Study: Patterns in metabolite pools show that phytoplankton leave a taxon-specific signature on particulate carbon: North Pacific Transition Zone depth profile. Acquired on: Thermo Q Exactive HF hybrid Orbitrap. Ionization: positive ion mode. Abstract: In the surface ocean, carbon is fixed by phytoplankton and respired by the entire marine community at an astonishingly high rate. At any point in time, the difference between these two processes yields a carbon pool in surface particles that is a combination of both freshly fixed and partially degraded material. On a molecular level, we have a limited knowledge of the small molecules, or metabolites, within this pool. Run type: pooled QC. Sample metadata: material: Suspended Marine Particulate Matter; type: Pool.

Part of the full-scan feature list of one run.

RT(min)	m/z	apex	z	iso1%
11.18	228.123	5.5e4	-	-
11.18	296.066	3.5e4	-	-
11.19	239.139	1.6e5	-	-
11.19	316.983	1.0e5	-	-
11.19	469.199	6.7e4	-	-
11.19	113.091	6.6e4	-	-
11.19	528.071	6.5e4	-	-
11.19	398.033	5.4e4	-	-
11.19	189.031	5.4e4	-	-
11.19	151.050	5.3e4	-	-
11.19	152.029	4.3e4	-	-
11.19	592.162	4.3e4	-	-
11.19	491.180	4.1e4	-	-
11.19	338.051	4.0e4	-	-
11.19	150.000	3.2e4	-	-
11.19	125.000	3.1e4	-	-
11.19	441.997	3.1e4	-	-
11.19	243.149	3.1e4	-	-
11.19	149.071	2.9e4	-	-
11.19	167.107	2.9e4	-	-
11.19	368.924	2.7e4	-	-
11.19	256.264	2.7e4	-	-
11.19	162.076	2.7e4	-	-
11.19	285.903	2.6e4	-	-
11.19	154.086	2.6e4	-	-
11.19	105.034	2.6e4	-	-
11.21	211.012	8.4e4	-	-
11.21	220.118	7.9e4	-	-
11.21	348.071	5.4e4	-	-
11.21	382.077	2.8e4	-	-
11.21	234.134	2.5e4	-	-
11.22	84.045	4.2e4	-	-
11.24	96.064	1.3e5	-	-
11.24	139.027	9.2e4	-	-
11.24	195.069	8.5e4	-	-
11.24	257.152	6.8e4	-	-
11.24	179.093	3.1e4	-	-
11.24	127.022	2.5e4	-	-
11.24	241.004	2.5e4	-	-
11.25	88.088	8.3e4	-	-
11.25	332.076	7.0e4	-	-
11.25	148.097	5.1e4	-	-
11.25	244.988	4.2e4	-	-
11.25	195.077	3.4e4	-	-
11.25	119.084	2.8e4	-	-
11.27	102.075	4.2e4	-	-
11.27	158.093	3.6e4	-	-
11.27	336.181	2.7e4	-	-
11.29	184.108	5.9e4	-	-
11.29	570.180	5.3e4	-	-
11.29	167.154	3.8e4	-	-
11.29	217.129	3.1e4	-	-
11.29	175.087	2.8e4	-	-
11.30	275.124	1.7e5	-	-
11.30	206.103	1.7e5	-	-
11.30	106.087	1.7e5	-	-
11.30	274.151	5.6e4	-	-
11.30	174.011	4.5e4	-	-
11.30	166.050	3.4e4	-	-
11.30	122.097	3.2e4	-	-
11.32	194.102	8.6e4	-	-
11.32	241.155	7.8e4	-	-
11.32	192.113	2.8e4	-	-
11.37	76.076	1.7e5	-	-
11.37	142.123	2.7e4	-	-
11.38	135.048	1.6e5	-	-
11.38	198.124	1.2e5	-	-
11.38	136.087	9.7e4	-	-
11.38	142.086	7.2e4	-	-
11.38	164.082	4.2e4	-	-
11.38	190.098	3.3e4	-	-
11.38	257.165	2.8e4	-	-
11.38	239.128	2.6e4	-	-
11.40	218.037	2.5e4	-	-
11.41	146.093	1.1e5	-	-
11.41	172.133	4.8e4	-	-
11.41	133.105	4.3e4	-	-
11.41	234.134	3.3e4	-	-
11.43	423.183	1.5e5	-	-
11.43	128.082	1.2e5	-	-
11.43	140.047	1.1e5	-	-
11.43	224.128	1.0e5	-	-
11.43	294.033	1.0e5	-	-
11.43	110.027	9.7e4	-	-
11.43	160.097	6.4e4	-	-
11.43	126.078	5.5e4	-	-
11.43	192.069	4.8e4	-	-
11.43	134.071	4.6e4	-	-
11.43	122.547	4.1e4	-	-
11.43	446.168	3.7e4	-	-
11.43	234.969	3.2e4	-	-
11.43	231.124	3.0e4	-	-
11.43	188.092	2.8e4	-	-
11.43	409.950	2.7e4	-	-
11.43	155.107	2.7e4	-	-
11.43	162.029	2.5e4	-	-
11.43	240.143	2.5e4	-	-
11.45	335.978	3.2e4	-	-
11.45	256.264	2.9e4	-	-
11.45	356.006	2.9e4	-	-
11.45	205.109	2.8e4	-	-
11.48	339.621	5.6e4	-	-
11.48	153.066	3.9e4	-	-
11.48	138.907	3.6e4	-	-
11.48	161.096	3.1e4	-	-
11.48	126.895	2.9e4	-	-
11.48	407.952	2.8e4	-	-
11.49	213.123	1.2e5	-	-
11.49	503.124	6.3e4	-	-
11.49	365.207	5.3e4	-	-
11.49	228.069	3.3e4	-	-
11.49	505.121	3.0e4	-	-
11.49	96.922	2.7e4	-	-
11.49	373.962	2.5e4	-	-
11.51	349.995	8.4e4	-	-
11.51	363.140	3.5e4	-	-
11.51	97.065	2.9e4	-	-
11.51	587.250	2.5e4	-	-
11.52	191.040	1.5e5	-	-
11.52	116.071	6.3e4	-	-
11.52	402.128	4.8e4	-	-
11.52	102.055	3.9e4	-	-
11.52	175.098	3.4e4	-	-
11.52	191.128	3.1e4	-	-
11.52	176.082	3.0e4	-	-
11.52	334.023	2.7e4	-	-
11.52	227.522	2.7e4	-	-
11.52	284.160	2.7e4	-	-
11.52	211.300	2.6e4	-	-
11.54	171.124	5.2e4	-	-
11.54	144.077	4.6e4	-	-
11.54	145.097	3.5e4	-	-
11.54	358.164	3.2e4	-	-
11.54	172.181	3.1e4	-	-
11.54	370.234	2.7e4	-	-
11.55	400.244	1.7e5	-	-
11.55	167.082	5.2e4	-	-
11.55	148.073	3.1e4	-	-
11.55	106.066	2.9e4	-	-
11.55	137.082	2.8e4	-	-
11.57	182.093	2.8e4	-	-
11.58	178.123	1.5e5	-	-
11.58	177.025	6.2e4	-	-
11.58	182.129	3.2e4	-	-
11.58	244.119	2.8e4	-	-
11.58	388.113	2.7e4	-	-
11.58	167.045	2.7e4	-	-
11.60	202.108	4.8e4	-	-
11.60	161.092	2.6e4	-	-
11.62	134.081	3.5e4	-	-
11.63	155.043	8.7e4	-	-
11.63	153.077	7.0e4	-	-
11.63	646.193	6.4e4	-	-
11.63	379.150	5.4e4	-	-
11.63	399.128	5.4e4	-	-
11.63	487.046	4.5e4	-	-
11.63	116.082	4.2e4	-	-
11.63	187.127	3.7e4	-	-
11.63	493.063	3.5e4	-	-
11.63	163.087	3.2e4	-	-
11.63	181.097	3.1e4	-	-
11.63	188.128	3.0e4	-	-
11.63	640.175	2.9e4	-	-
11.63	113.035	2.9e4	-	-
11.63	265.104	2.7e4	-	-
11.65	371.187	1.5e5	-	-
11.65	360.150	1.5e5	-	-
11.65	213.094	1.1e5	-	-
11.65	491.224	7.6e4	-	-
11.65	393.121	7.4e4	-	-
11.65	337.153	5.3e4	-	-
11.65	587.229	5.3e4	-	-
11.65	102.046	4.9e4	-	-
11.65	72.045	4.8e4	-	-
11.65	415.213	4.7e4	-	-
11.65	89.042	4.5e4	-	-
11.65	151.070	4.2e4	-	-
11.65	384.221	3.7e4	-	-
11.65	400.222	3.6e4	-	-
11.65	374.195	3.4e4	-	-
11.65	404.176	3.3e4	-	-
11.65	434.137	2.8e4	-	-
11.65	211.097	2.7e4	-	-
11.65	243.207	2.7e4	-	-
11.65	175.108	2.6e4	-	-
11.66	489.044	3.3e4	-	-
11.66	259.129	2.6e4	-	-
11.68	204.123	6.3e4	-	-
11.68	437.102	5.1e4	-	-
11.68	210.113	3.1e4	-	-
11.68	270.279	2.6e4	-	-
11.68	158.096	2.6e4	-	-
11.69	155.082	5.9e4	-	-
11.69	576.194	5.4e4	-	-
11.69	168.044	4.9e4	-	-
11.69	191.093	3.9e4	-	-
11.69	284.295	2.8e4	-	-
11.69	150.091	2.7e4	-	-
11.71	179.074	1.1e5	-	-
11.71	281.013	5.7e4	-	-
11.71	355.111	4.1e4	-	-
11.71	320.083	3.1e4	-	-
11.71	137.107	2.9e4	-	-
11.71	181.048	2.9e4	-	-
11.71	182.024	2.9e4	-	-
11.72	216.123	6.9e4	-	-
11.72	190.050	4.2e4	-	-
11.72	180.113	3.9e4	-	-
11.72	301.143	3.6e4	-	-
11.72	315.158	2.9e4	-	-
11.72	356.938	2.9e4	-	-
11.72	434.101	2.7e4	-	-
11.75	152.071	2.7e4	-	-
11.78	266.124	2.6e4	-	-
11.80	87.045	1.4e5	-	-
11.80	137.063	3.3e4	-	-
11.80	192.889	2.8e4	-	-
11.81	122.097	3.2e4	-	-
11.83	415.121	4.9e4	-	-
11.83	161.009	3.0e4	-	-
11.85	142.948	3.5e4	-	-
11.85	138.091	2.7e4	-	-
11.85	356.006	2.5e4	-	-
11.88	383.218	1.5e5	-	-
11.88	130.098	1.2e5	-	-
11.88	92.071	7.6e4	-	-
11.88	166.063	7.5e4	-	-
11.88	170.140	6.4e4	-	-
11.88	181.026	3.4e4	-	-
11.88	177.114	3.1e4	-	-
11.89	150.014	1.2e5	-	-
11.89	405.200	5.9e4	-	-
11.89	339.621	3.3e4	-	-
11.89	101.060	3.0e4	-	-
11.89	505.120	2.8e4	-	-
11.89	225.016	2.8e4	-	-
11.91	196.977	3.0e4	-	-
11.92	361.102	2.8e4	-	-
11.94	107.061	3.7e4	-	-
11.96	153.139	2.8e4	-	-
11.96	446.168	2.6e4	-	-
11.97	352.059	5.7e4	-	-
11.97	127.062	5.0e4	-	-
11.97	195.005	3.7e4	-	-
11.97	453.015	3.6e4	-	-
11.97	85.040	3.6e4	-	-
11.97	454.978	3.0e4	-	-
11.97	100.087	2.9e4	-	-
11.97	581.140	2.7e4	-	-
11.97	196.108	2.6e4	-	-
11.97	204.124	2.6e4	-	-
11.99	370.053	1.2e5	-	-
11.99	88.040	9.4e4	-	-
11.99	141.047	9.1e4	-	-
11.99	586.126	8.8e4	-	-
11.99	559.159	8.2e4	-	-
11.99	145.061	6.6e4	-	-
11.99	392.034	6.3e4	-	-
11.99	136.062	5.4e4	-	-
11.99	608.108	4.9e4	-	-
11.99	151.050	4.5e4	-	-
11.99	431.033	4.3e4	-	-
11.99	338.182	3.8e4	-	-
11.99	270.279	2.7e4	-	-
11.99	288.290	2.7e4	-	-
11.99	329.280	2.6e4	-	-
12.00	114.103	8.8e4	-	-
12.00	319.114	4.8e4	-	-
12.00	88.051	4.5e4	-	-
12.00	120.003	3.1e4	-	-
12.00	326.020	3.1e4	-	-
12.00	237.066	2.9e4	-	-
12.00	150.113	2.7e4	-	-
12.00	200.103	2.7e4	-	-
12.00	260.977	2.6e4	-	-
12.02	192.024	4.5e4	-	-
12.02	178.098	3.3e4	-	-
12.02	107.086	2.7e4	-	-
12.03	196.040	5.9e4	-	-
12.03	432.029	4.9e4	-	-
12.03	182.093	3.1e4	-	-
12.03	169.109	2.7e4	-	-
12.05	210.087	4.9e4	-	-
12.05	278.212	4.5e4	-	-
12.05	210.113	2.7e4	-	-
12.05	356.938	2.5e4	-	-
12.06	139.027	7.0e4	-	-
12.06	239.128	2.6e4	-	-
12.06	155.107	2.5e4	-	-
12.08	168.077	6.2e4	-	-
12.08	135.092	3.5e4	-	-
12.08	101.060	3.2e4	-	-
12.08	309.998	3.1e4	-	-
12.08	107.050	2.7e4	-	-
12.10	315.301	3.8e4	-	-
12.10	124.898	3.3e4	-	-
12.10	398.994	2.7e4	-	-
12.11	246.156	1.3e5	-	-
12.11	180.102	3.0e4	-	-
12.11	172.153	2.8e4	-	-
12.11	234.969	2.5e4	-	-
12.13	238.045	7.5e4	-	-
12.13	196.977	3.7e4	-	-
12.13	236.113	2.9e4	-	-
12.13	314.018	2.7e4	-	-
12.14	216.063	1.1e5	-	-
12.14	140.118	7.2e4	-	-
12.14	428.276	5.6e4	-	-
12.14	260.027	5.0e4	-	-
12.14	220.888	3.8e4	-	-
12.14	91.030	3.3e4	-	-
12.14	126.092	3.3e4	-	-
12.14	407.953	3.1e4	-	-
12.14	126.896	2.8e4	-	-
12.14	153.091	2.7e4	-	-
12.14	370.234	2.7e4	-	-
12.14	216.940	2.7e4	-	-
12.14	347.072	2.6e4	-	-
12.16	73.077	1.0e5	-	-
12.16	300.192	3.7e4	-	-
12.16	384.221	3.6e4	-	-
12.16	175.087	2.7e4	-	-
12.16	136.950	2.7e4	-	-
12.16	132.066	2.7e4	-	-
12.16	198.992	2.6e4	-	-
12.16	143.154	2.6e4	-	-
12.17	212.986	3.6e4	-	-
12.17	356.006	3.4e4	-	-
12.17	155.950	3.3e4	-	-
12.17	164.930	3.2e4	-	-
12.17	166.975	3.0e4	-	-
12.17	120.081	2.9e4	-	-
12.17	96.922	2.8e4	-	-
12.17	505.120	2.7e4	-	-
12.17	177.010	2.6e4	-	-
12.19	122.097	2.9e4	-	-
12.19	116.002	2.7e4	-	-
12.20	84.045	1.5e5	-	-
12.20	182.060	4.0e4	-	-
12.20	101.108	3.4e4	-	-
12.20	121.975	3.2e4	-	-
12.22	176.103	1.2e5	-	-
12.24	159.077	9.4e4	-	-
12.24	166.086	3.8e4	-	-
12.24	198.085	3.7e4	-	-
12.25	218.150	4.4e4	-	-
12.25	96.958	2.9e4	-	-
12.27	416.987	3.1e4	-	-
12.27	140.000	2.9e4	-	-
12.30	111.067	6.9e4	-	-
12.30	276.167	2.7e4	-	-
12.30	483.053	2.6e4	-	-
12.31	357.099	9.4e4	-	-
12.31	213.094	9.3e4	-	-
12.31	425.094	5.5e4	-	-
12.31	247.060	5.4e4	-	-
12.31	164.074	3.7e4	-	-
12.31	419.077	3.1e4	-	-
12.31	195.113	2.7e4	-	-
12.31	234.134	2.7e4	-	-
12.33	236.073	1.1e5	-	-
12.33	268.061	8.9e4	-	-
12.33	130.123	5.1e4	-	-
12.33	306.975	4.5e4	-	-
12.33	353.207	3.5e4	-	-
12.33	156.991	3.0e4	-	-
12.33	253.999	2.8e4	-	-
12.33	136.076	2.6e4	-	-
12.34	399.145	1.3e5	-	-
12.34	249.016	1.2e5	-	-
12.34	308.116	1.1e5	-	-
12.34	339.078	5.9e4	-	-
12.34	170.042	5.8e4	-	-
12.34	271.965	5.0e4	-	-
12.34	375.090	5.0e4	-	-
12.34	397.095	4.7e4	-	-
12.34	247.982	4.5e4	-	-
12.34	249.983	4.4e4	-	-
12.34	339.621	3.1e4	-	-
12.34	269.042	3.0e4	-	-
12.34	289.008	2.9e4	-	-
12.34	186.077	2.8e4	-	-
12.34	252.048	2.6e4	-	-
12.36	227.034	1.3e5	-	-
12.36	171.077	1.2e5	-	-
12.36	361.059	1.2e5	-	-
12.36	355.043	1.0e5	-	-
12.36	333.061	8.8e4	-	-
12.36	146.129	8.1e4	-	-
12.36	383.042	8.0e4	-	-
12.36	377.024	6.3e4	-	-
12.36	359.148	4.8e4	-	-
12.36	284.993	4.2e4	-	-
12.36	566.131	3.8e4	-	-
12.36	381.130	3.5e4	-	-
12.36	274.069	3.3e4	-	-
12.36	207.999	2.9e4	-	-
12.36	461.071	2.9e4	-	-
12.36	149.071	2.5e4	-	-
12.38	225.207	7.9e4	-	-
